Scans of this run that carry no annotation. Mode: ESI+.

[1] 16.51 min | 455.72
M/Z | 317.253 | 437.173 | 438.058 | 417.249 | 411.190 | 373.316 | 318.169 | 423.071 | 419.368 | 381.338 | 182.978 | 207.196 | 369.111 | 315.232 | 426.027 | 313.236 | 424.715 | 389.105 | 205.170 | 218.228 | 298.128 | 399.342 | 396.392 | 336.288 | 187.074 | 367.163 | 260.894 | 395.315
int | 1000 | 436 | 243 | 164 | 147 | 146 | 145 | 142 | 127 | 123 | 119 | 109 | 108 | 108 | 105 | 102 | 101 | 95 | 88 | 85 | 81 | 79 | 79 | 75 | 75 | 72 | 70 | 70

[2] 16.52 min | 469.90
M/Z | 451.167 | 423.204 | 452.227 | 379.224 | 441.076 | 440.349 | 333.229 | 259.281 | 382.174 | 301.191 | 432.351 | 237.973 | 401.296 | 215.166 | 237.242 | 431.359 | 413.042 | 173.966 | 424.127 | 399.083 | 364.042 | 455.391 | 438.352 | 409.396 | 436.923 | 317.235 | 419.052 | 228.148
int | 1000 | 481 | 330 | 305 | 241 | 223 | 217 | 208 | 206 | 180 | 169 | 154 | 150 | 147 | 142 | 135 | 132 | 129 | 128 | 125 | 119 | 115 | 114 | 111 | 110 | 107 | 107 | 106

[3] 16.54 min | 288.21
M/Z | 106.044 | 87.963 | 270.196
int | 1000 | 173 | 118

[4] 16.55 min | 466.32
M/Z | 428.260 | 429.364 | 400.392 | 351.181 | 401.464 | 448.269 | 438.276 | 437.264 | 447.159 | 430.356 | 350.241 | 420.442 | 203.982 | 410.396 | 246.146 | 187.062 | 419.222 | 433.248 | 402.382 | 434.185 | 265.158 | 214.081 | 205.191 | 349.220 | 170.062 | 372.180 | 368.365 | 373.096
int | 1000 | 796 | 302 | 237 | 234 | 219 | 213 | 193 | 175 | 157 | 156 | 129 | 127 | 119 | 117 | 105 | 79 | 69 | 67 | 58 | 55 | 53 | 53 | 51 | 50 | 44 | 44 | 35

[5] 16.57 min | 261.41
M/Z | 243.113 | 252.216 | 225.060 | 217.812 | 217.129 | 147.119 | 246.120 | 121.088 | 234.183 | 158.840 | 187.073 | 198.197 | 131.005 | 222.757 | 177.022 | 215.073 | 144.907 | 195.829 | 149.005 | 228.168 | 191.207 | 203.039 | 193.163 | 93.092 | 200.763 | 133.142 | 165.062 | 234.929
int | 1000 | 583 | 347 | 318 | 303 | 289 | 281 | 249 | 241 | 187 | 139 | 121 | 116 | 115 | 104 | 101 | 94 | 94 | 92 | 86 | 67 | 62 | 61 | 57 | 57 | 56 | 46 | 38

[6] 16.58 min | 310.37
M/Z | 264.139 | 292.126 | 221.966 | 275.169 | 262.949 | 300.745 | 283.169 | 282.333 | 293.286 | 310.372 | 253.986 | 151.995 | 260.052 | 295.682 | 306.894 | 166.065 | 241.949 | 237.219 | 226.159 | 181.024 | 268.237 | 227.759 | 185.957 | 248.014 | 196.073 | 197.786 | 249.234 | 266.290
int | 1000 | 918 | 293 | 206 | 205 | 184 | 179 | 146 | 141 | 102 | 102 | 94 | 94 | 88 | 87 | 86 | 84 | 80 | 76 | 69 | 64 | 62 | 62 | 61 | 60 | 56 | 54 | 50

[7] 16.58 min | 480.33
M/Z | 336.056 | 335.122 | 444.340 | 462.277 | 334.111 | 442.316 | 443.262 | 164.009 | 182.110 | 298.140 | 314.152 | 461.382 | 452.365 | 414.289 | 313.308 | 276.194 | 398.142
int | 1000 | 484 | 365 | 350 | 224 | 157 | 107 | 89 | 75 | 66 | 60 | 52 | 44 | 34 | 33 | 31 | 30

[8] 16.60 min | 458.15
M/Z | 408.001 | 422.252 | 430.355 | 414.473 | 218.006 | 319.249 | 429.737 | 439.391 | 440.275 | 412.081 | 426.409 | 431.043 | 278.288 | 411.152 | 203.035 | 425.353 | 413.493 | 201.917 | 320.120 | 379.831 | 279.111 | 220.214 | 192.967 | 331.062 | 167.137 | 251.876 | 325.355 | 359.141
int | 1000 | 781 | 709 | 701 | 638 | 469 | 457 | 448 | 383 | 380 | 348 | 343 | 330 | 315 | 271 | 210 | 201 | 189 | 178 | 178 | 169 | 168 | 165 | 165 | 160 | 141 | 136 | 126

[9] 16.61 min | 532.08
M/Z | 495.304 | 496.205 | 494.355 | 480.476 | 457.804 | 513.285 | 481.436 | 500.280 | 314.231 | 472.808 | 482.217 | 398.218 | 499.269 | 474.355 | 431.192 | 326.128 | 195.037 | 439.453 | 458.838 | 485.158
int | 1000 | 916 | 757 | 148 | 146 | 139 | 137 | 114 | 70 | 65 | 51 | 44 | 41 | 37 | 36 | 36 | 35 | 31 | 30 | 30

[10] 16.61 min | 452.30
M/Z | 416.368 | 337.116 | 424.429 | 434.315 | 406.196 | 388.343 | 338.188 | 420.209 | 205.145 | 433.506 | 316.303 | 425.252 | 417.412 | 398.300 | 187.082 | 203.851 | 147.080 | 332.347 | 165.039 | 423.292
int | 1000 | 378 | 278 | 228 | 157 | 127 | 96 | 81 | 77 | 74 | 68 | 67 | 65 | 56 | 42 | 41 | 34 | 33 | 33 | 32

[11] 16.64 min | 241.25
M/Z | 230.876 | 229.904 | 239.252 | 223.250 | 231.936 | 214.248 | 215.202 | 212.942 | 227.084 | 235.856 | 194.793 | 199.089 | 217.041 | 205.224 | 185.115 | 109.089 | 235.166 | 220.881 | 193.173
int | 1000 | 501 | 400 | 372 | 193 | 176 | 142 | 116 | 100 | 79 | 78 | 68 | 68 | 66 | 53 | 52 | 45 | 42 | 38

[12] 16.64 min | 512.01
M/Z | 476.270 | 310.114 | 309.158 | 308.033 | 250.016 | 493.147 | 251.234 | 479.059 | 494.393 | 380.050 | 460.830 | 480.368 | 474.529 | 166.094 | 323.391 | 484.031 | 409.698 | 475.219
int | 1000 | 682 | 397 | 285 | 208 | 182 | 129 | 116 | 106 | 64 | 50 | 50 | 48 | 45 | 37 | 35 | 34 | 32

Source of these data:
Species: Okeania hirsuta
Title: Cyanobacteria, Okeania hirsuta
